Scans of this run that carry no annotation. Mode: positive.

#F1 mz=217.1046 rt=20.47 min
above 30% of base peak: 69.069 80.946 82.944 217.103
5-30%: 80.967
below 5%: 80.977 81.099 157.035

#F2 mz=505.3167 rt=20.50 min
above 30% of base peak: 505.317
below 5%: 97.101 112.047 133.086 138.062 192.096 201.037 230.111 249.140 482.275

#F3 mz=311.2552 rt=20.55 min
above 30% of base peak: 311.255
5-30%: 69.070 90.977 111.047 128.951 147.911 151.094 157.064 168.048 199.946 295.185 301.335
below 5%: 85.098 147.971

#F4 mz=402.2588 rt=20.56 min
above 30% of base peak: 402.259
5-30%: 71.085 90.975 147.115 184.105 343.194
below 5%: 129.986 141.971 151.037 162.956 331.258 344.254 344.740 371.255

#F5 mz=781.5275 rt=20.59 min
above 30% of base peak: 781.528
below 5%: 81.029 98.984 149.053 184.070 205.118 312.093 353.153 375.208 391.309 393.286 402.812 451.309 463.972 471.089 509.775 510.844 512.316 579.373 689.417 724.493 741.030

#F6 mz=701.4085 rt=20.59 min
above 30% of base peak: 701.409
below 5%: 99.004 117.091 167.068 294.935 300.199 357.198 362.926 379.205 415.801 430.913 431.889 434.137 449.869 504.302 570.347 603.152 635.429 645.534 670.379 672.271 687.958

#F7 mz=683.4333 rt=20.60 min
above 30% of base peak: 683.434
below 5%: 89.059 101.058 195.099 197.111 199.086 201.112 307.147 343.285 344.858 355.063 414.865 423.878 431.230 453.176 589.297 611.421 617.357 650.378

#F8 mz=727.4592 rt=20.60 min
above 30% of base peak: 727.460
5-30%: 686.434
below 5%: 146.981 264.898 330.908 344.849 363.272 374.242 389.399 390.273 425.810 452.888 497.290 529.377 574.704 593.080 641.350 669.437 670.447 671.434 684.422 693.437

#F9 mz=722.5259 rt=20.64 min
above 30% of base peak: 60.081
5-30%: 361.272
below 5%: 61.084 87.043 247.129 287.187 287.702 361.097 362.277 364.264 579.339

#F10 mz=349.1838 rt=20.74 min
above 30% of base peak: 349.183
5-30%: 95.081 111.079 129.986 137.093 229.077 305.158 331.183
below 5%: 95.124 109.101 130.027 137.160 267.265 278.820 296.281 305.211 331.221

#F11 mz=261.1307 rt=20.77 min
above 30% of base peak: 261.130
below 5%: 173.063 187.837

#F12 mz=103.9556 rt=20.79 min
above 30% of base peak: 61.083

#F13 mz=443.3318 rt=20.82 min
above 30% of base peak: 443.332
5-30%: 72.088 133.084 325.197 412.286
below 5%: 71.085 90.976 113.899 142.937 170.959 173.076 211.135 245.228 316.847 328.189 355.798 371.266 385.163 399.194 404.340 407.273 411.284

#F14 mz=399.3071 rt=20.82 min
above 30% of base peak: 399.307
5-30%: 85.997 90.977 297.296
below 5%: 71.084 80.948 80.971 86.017 86.098 89.059 184.886 229.088 238.212 244.836 284.267 297.173 297.330 312.294 325.223 327.267 366.414 395.054

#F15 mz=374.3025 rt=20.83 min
above 30% of base peak: 374.305
5-30%: 80.949 89.061 103.986 232.894 259.037 343.222
below 5%: 80.982 89.108 91.103 166.051 232.923 259.064 287.790 305.878 345.237

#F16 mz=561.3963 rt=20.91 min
above 30% of base peak: 561.397
below 5%: 127.074

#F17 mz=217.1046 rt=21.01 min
above 30% of base peak: 100.109 123.116 142.916 163.110 163.136 217.103
5-30%: 81.017 123.142 163.162 184.048
below 5%: 100.139

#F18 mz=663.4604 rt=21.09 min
above 30% of base peak: 607.389 663.462
5-30%: 495.267 496.266 551.325 552.329 608.391 609.387
below 5%: 143.082 243.153 294.177 313.139 333.198 363.238 439.202 440.205 461.097 463.376 553.335 592.462 604.462 617.954

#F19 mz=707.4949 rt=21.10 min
above 30% of base peak: 707.489
5-30%: 664.460
below 5%: 98.984 101.061 123.039 145.958 228.200 279.130 295.700 306.255 326.110 334.816 424.894 438.839 447.375 493.303 495.261 527.773 607.389 608.394 663.444 691.641

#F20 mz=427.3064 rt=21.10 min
above 30% of base peak: 427.305
5-30%: 71.085 73.064 85.102 89.058 90.977 95.084 124.080 158.963 171.002 309.204 395.289 396.298 412.286
below 5%: 92.978 96.087 163.149 295.167 296.192 324.323 332.807 425.449

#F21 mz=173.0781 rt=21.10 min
above 30% of base peak: 131.058 146.082
5-30%: 159.073
below 5%: 113.978 131.099 131.124

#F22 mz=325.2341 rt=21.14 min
above 30% of base peak: 83.058 86.098 92.056 93.068 98.984 233.166 311.287 325.234
5-30%: 133.104 143.065 199.986 213.138 216.101 233.196 295.208 307.669 311.322
below 5%: 83.098 86.902 99.011 254.859 313.864

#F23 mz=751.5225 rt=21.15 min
above 30% of base peak: 751.521
5-30%: 88.112 146.979 192.182 467.804 569.457 685.438
below 5%: 158.965 184.074 226.949 388.286 401.939 482.168 491.332 505.309 521.452 546.830 581.322 619.461 686.427 692.507 697.530

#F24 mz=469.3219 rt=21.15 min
above 30% of base peak: 469.324
5-30%: 90.975 113.057 117.092 123.039 129.984 133.086 134.090 135.042 139.074 185.078 197.970 200.948 226.951 247.130 266.931 305.247 318.790 325.154 355.219
below 5%: 207.098 220.929

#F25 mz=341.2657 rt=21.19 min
above 30% of base peak: 60.081 90.977 341.266
5-30%: 121.097 137.131 142.126 167.092 226.171 244.993 309.167
below 5%: 127.120 129.983 226.213 226.236 240.759 301.133

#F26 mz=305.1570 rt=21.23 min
above 30% of base peak: 305.156
5-30%: 90.977 209.117
below 5%: 91.016 91.073 140.917 162.112 201.205 216.152 270.906

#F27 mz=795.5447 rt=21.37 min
above 30% of base peak: 795.542
5-30%: 184.073
below 5%: 60.080 133.062 207.095 226.949 294.240 351.408 377.264 458.879 466.876 493.346 521.355 547.468 549.372 595.410 640.402 683.440 738.495 761.981 763.537 767.198

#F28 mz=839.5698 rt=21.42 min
above 30% of base peak: 839.569
5-30%: 226.957 705.721
below 5%: 123.040 128.149 131.069 143.104 255.238 422.099 423.166 453.856 461.863 472.262 498.893 501.921 655.555 656.566 685.418 703.116 790.743 804.539 817.577

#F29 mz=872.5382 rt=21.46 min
above 30% of base peak: 804.548 805.553
5-30%: 146.980 226.950 621.485 745.476 806.557 807.561 872.541
below 5%: 81.067 158.965 223.094 262.149 356.906 367.187 468.355 511.198 595.423 602.802 746.471 816.581 829.609

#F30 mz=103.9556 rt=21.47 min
above 30% of base peak: 60.081 62.928
5-30%: 62.949 62.980

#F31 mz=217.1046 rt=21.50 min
above 30% of base peak: 217.105
5-30%: 72.081 80.947 173.059
below 5%: 72.105

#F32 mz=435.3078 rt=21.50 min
above 30% of base peak: 435.309
5-30%: 117.959 141.164 239.146 254.898 269.245 325.206 335.256 391.285 406.781
below 5%: 80.947 90.974 127.053 159.967 213.018 233.133 236.133 311.121 352.150 364.225 376.221 376.325

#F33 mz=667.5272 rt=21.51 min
above 30% of base peak: 667.526
5-30%: 129.985 139.034 180.108 184.071 196.115 249.182 293.134 379.280 441.259 453.327 495.304 565.383 579.436 612.167
below 5%: 219.098 222.117 394.199 396.835 439.277 595.289 601.475

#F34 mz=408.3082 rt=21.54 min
above 30% of base peak: 81.018 94.026 250.177
5-30%: 67.002 71.084 89.060 95.033 108.043 121.100 122.057 136.073 150.086 164.106 178.120 193.139 195.099 206.148 221.180 266.171 277.135 343.188 344.195

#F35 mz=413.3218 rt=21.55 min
above 30% of base peak: 413.322
5-30%: 95.086 301.140
below 5%: 90.977 98.919 141.020 171.006 171.030 216.920 220.935 311.124 313.014 325.970 338.279 338.299 343.191 343.741 372.237 407.796

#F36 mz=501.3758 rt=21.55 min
above 30% of base peak: 501.374
5-30%: 74.058 82.944 90.976 175.108 209.150 324.199 334.841 441.811
below 5%: 80.947 178.130 199.167 288.917 298.867 341.188 341.316 353.241 397.284 427.299 438.300 471.300 472.342

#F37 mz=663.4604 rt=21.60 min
above 30% of base peak: 608.391 663.464
5-30%: 115.080 185.151 195.139 227.196 267.122 363.247 383.138 393.192 394.267 475.304 491.365 495.264 495.290 529.153 551.333 552.625 597.255 607.391 634.347 654.395

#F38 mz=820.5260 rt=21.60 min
above 30% of base peak: 754.537 820.524
5-30%: 145.122 157.082 164.949 177.110 237.103 283.267 393.240 398.190 469.067 524.469 623.438 648.472 695.463 755.535 761.448 762.453 763.456
below 5%: 580.544 756.547 805.564

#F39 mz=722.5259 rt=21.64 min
above 30% of base peak: 60.080
5-30%: 60.056 95.044 325.299 471.011 709.535
below 5%: 246.151 296.883 348.838 364.262 389.241 471.301 525.392 577.329 580.462 585.525 593.332 599.497 607.458 620.491 654.401 701.811

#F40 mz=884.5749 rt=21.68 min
above 30% of base peak: 816.585 817.588
5-30%: 146.910 184.071 287.985 551.382 627.517 695.463 711.369 750.789 757.510 758.515 805.556 818.589 884.569
below 5%: 158.964 615.790 635.872 701.769 713.521 756.562 849.808

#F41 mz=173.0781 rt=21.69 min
above 30% of base peak: 69.070 90.903 146.082
5-30%: 90.928 92.900 146.131
below 5%: 69.096

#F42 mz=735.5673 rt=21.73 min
above 30% of base peak: 184.073 735.574
5-30%: 74.062 74.096 185.075 269.240 285.991 312.894 565.299 598.829 667.273
below 5%: 60.082 71.083 255.224 279.152 395.916 408.951 578.411 629.460 661.529 668.315 710.479

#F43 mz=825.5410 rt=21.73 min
above 30% of base peak: 757.552 758.558
5-30%: 146.981 179.065 825.539
below 5%: 87.977 104.042 158.965 183.064 275.161 433.327 488.345 509.336 513.229 526.329 571.456 574.483 592.453 698.475 759.559 768.463 815.162

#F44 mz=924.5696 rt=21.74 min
above 30% of base peak: 757.550 856.577 857.585 858.589 924.566
5-30%: 224.114 226.952 264.894 266.153 303.041 360.710 539.332 639.402 652.830 734.498 756.546 778.688 797.499 804.557 856.946 859.593 867.514

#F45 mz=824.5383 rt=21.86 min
above 30% of base peak: 756.550 757.552
5-30%: 697.475 698.482 758.558 824.538
below 5%: 146.981 481.273 681.120 756.807 757.057 757.099 757.230

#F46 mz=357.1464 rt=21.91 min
above 30% of base peak: 87.976 90.978 135.042 357.145
5-30%: 66.926 109.990 173.989 220.931 221.210 227.223
below 5%: 91.117 136.895 179.143 210.002 254.987 282.074 289.024 289.196

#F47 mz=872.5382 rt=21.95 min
above 30% of base peak: 804.549 805.553
5-30%: 622.481 806.554 872.542
below 5%: 312.231 370.241 413.280 430.917 621.475 656.505 686.533 738.020 745.473 746.478 793.002 804.722 805.018 805.737 816.589 817.583

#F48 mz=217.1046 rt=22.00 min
above 30% of base peak: 82.943 99.080 143.071 217.106
5-30%: 99.107 128.859 143.099 213.862
below 5%: 99.132

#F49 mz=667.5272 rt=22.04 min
above 30% of base peak: 667.532
5-30%: 90.978 283.264 308.885 311.286 327.116 383.251 386.363 405.169 509.376 603.112 651.691
below 5%: 175.107 385.907 393.208 407.276 423.266 463.203 531.259 554.363 581.343 618.091

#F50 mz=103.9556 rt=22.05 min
above 30% of base peak: 60.080 64.778
5-30%: 60.003 64.090 64.791 76.389 97.687

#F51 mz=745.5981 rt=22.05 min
above 30% of base peak: 745.594
5-30%: 283.256 290.153 415.259 465.323 486.956 541.139 605.550 615.438 701.954
below 5%: 184.073 226.948 435.277 451.244 473.903 497.118 591.453 604.538 615.534 677.481 679.466 692.783

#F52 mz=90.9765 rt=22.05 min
above 30% of base peak: 64.849
5-30%: 64.864

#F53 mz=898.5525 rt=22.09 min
above 30% of base peak: 830.565 831.568 898.553
5-30%: 71.073 97.101 362.923 771.490 832.314 832.583 833.580
below 5%: 146.979 241.105 305.112 363.927 626.821 645.428 647.508 655.019 669.503 712.391 831.467 854.232

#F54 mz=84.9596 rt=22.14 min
above 30% of base peak: 71.070
below 5%: 71.107

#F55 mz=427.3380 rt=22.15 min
above 30% of base peak: 427.339
5-30%: 83.084 85.098 89.040 90.977 107.085 109.099 146.911 167.066 189.015 229.958 259.240 310.768 395.282
below 5%: 91.026 109.119 122.104 123.119 226.948 242.016 311.298 359.153

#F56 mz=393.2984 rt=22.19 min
above 30% of base peak: 80.947 335.304 393.298
5-30%: 71.084 90.975 107.851 126.053 135.116 136.931 244.906 327.230 327.262 328.227 337.245 349.233 377.226
below 5%: 80.973 80.993 135.139 293.752 375.843 379.708

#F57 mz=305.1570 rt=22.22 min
above 30% of base peak: 305.157
5-30%: 90.976 97.028
below 5%: 69.069 82.943 101.060 184.170 201.893 266.010 274.211 274.244

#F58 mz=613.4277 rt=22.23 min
above 30% of base peak: 613.427
below 5%: 74.059 129.984 145.101 150.181 192.893 220.932 272.942 359.219 381.291 400.277 403.191 447.000 447.283 453.389 539.370 543.349 576.931 592.463 595.299 597.510 605.967

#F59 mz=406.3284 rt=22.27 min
above 30% of base peak: 82.021 97.064 179.125 238.102 266.175 272.805 321.312 333.205 360.326 361.328 406.326
5-30%: 60.080 82.045 90.979 97.937 155.003 240.272 287.148 344.850 360.384 360.688 360.979

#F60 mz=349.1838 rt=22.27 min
above 30% of base peak: 349.183
5-30%: 79.053 89.060 264.120 294.192 319.152
below 5%: 89.098 95.961 154.059 218.174 294.237 319.214 338.234

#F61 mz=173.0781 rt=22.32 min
above 30% of base peak: 146.084 159.102 173.080
5-30%: 68.919 130.095 146.119 161.097
below 5%: 146.135

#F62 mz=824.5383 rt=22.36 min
above 30% of base peak: 756.550 757.551
5-30%: 99.081 146.979 535.383 552.839 666.391 758.555 803.468 824.532
below 5%: 339.176 376.215 441.275 453.782 554.843 616.827 622.842 683.634 690.820 746.558 759.564 802.496

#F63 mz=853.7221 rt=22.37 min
above 30% of base peak: 853.722
5-30%: 71.087 81.035 184.071 265.106 305.976 357.353 359.146 416.869 481.234 498.893 539.273 549.415 557.908 605.440 635.149 785.554 787.041 830.565 850.292
below 5%: 673.509 719.115

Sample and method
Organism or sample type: Homo sapiens
Acquired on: 6540 Q-TOF LC/MS
Run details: material: MAIT cells (CD161+ TCR Va7.2+), intracellular extract; treatment: anti-CD3/CD28 antibodies; time: 16 h
Project: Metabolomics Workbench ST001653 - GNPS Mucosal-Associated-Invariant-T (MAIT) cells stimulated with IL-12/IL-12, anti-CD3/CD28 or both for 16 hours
